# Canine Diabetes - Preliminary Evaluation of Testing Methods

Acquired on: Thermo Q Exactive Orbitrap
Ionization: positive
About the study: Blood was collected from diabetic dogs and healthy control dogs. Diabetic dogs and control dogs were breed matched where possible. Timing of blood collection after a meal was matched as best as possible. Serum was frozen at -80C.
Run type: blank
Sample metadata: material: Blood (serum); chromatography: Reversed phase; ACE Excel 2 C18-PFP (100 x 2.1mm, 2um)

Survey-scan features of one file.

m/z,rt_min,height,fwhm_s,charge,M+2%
89.507,7.36,9.2e5,5,-,-
81.520,7.41,6.5e6,3,-,-
89.507,7.42,9.4e5,4,-,-
90.526,7.45,1.9e7,262,1,-
89.507,7.47,9.8e5,4,-,-
344.227,7.53,7.9e5,2,1,3
171.099,7.57,2.8e6,10,1,-
149.117,7.57,1.7e6,10,1,-
81.520,7.61,6.8e6,12,-,-
208.115,7.64,9.6e7,2,1,1
191.089,7.64,2.1e7,2,1,1
83.060,7.64,9.8e6,2,1,-
207.109,7.64,3.0e6,2,-,-
230.097,7.64,1.4e6,1,1,-
205.097,7.64,4.4e6,2,1,-
188.070,7.64,1.0e6,2,1,-
140.068,7.65,1.7e6,3,-,-
89.507,7.65,1.0e6,10,-,-
220.115,7.65,8.1e5,2,1,-
81.520,7.70,7.1e6,3,-,-
91.027,7.73,1.3e6,260,-,-
145.035,7.74,1.3e6,207,-,-
81.520,7.76,7.4e6,6,-,-
138.091,7.78,2.3e6,3,1,-
250.126,7.80,1.2e6,2,1,-
130.159,7.82,2.2e6,3,1,-
89.507,7.86,1.1e6,16,-,-
198.106,7.89,2.6e7,2,1,1
180.070,7.89,1.6e6,2,2,-
216.138,7.94,9.3e5,2,1,-
199.987,8.00,8.4e5,209,-,-
89.507,8.01,1.3e6,5,-,-
89.507,8.06,1.3e6,2,-,-
266.121,8.10,1.8e6,2,1,-
220.115,8.11,3.6e7,2,1,1
146.093,8.11,2.4e6,2,1,-
219.109,8.11,1.1e6,2,-,-
217.097,8.11,8.4e5,2,1,-
89.507,8.14,1.2e6,5,-,-
89.507,8.18,1.2e6,2,-,-
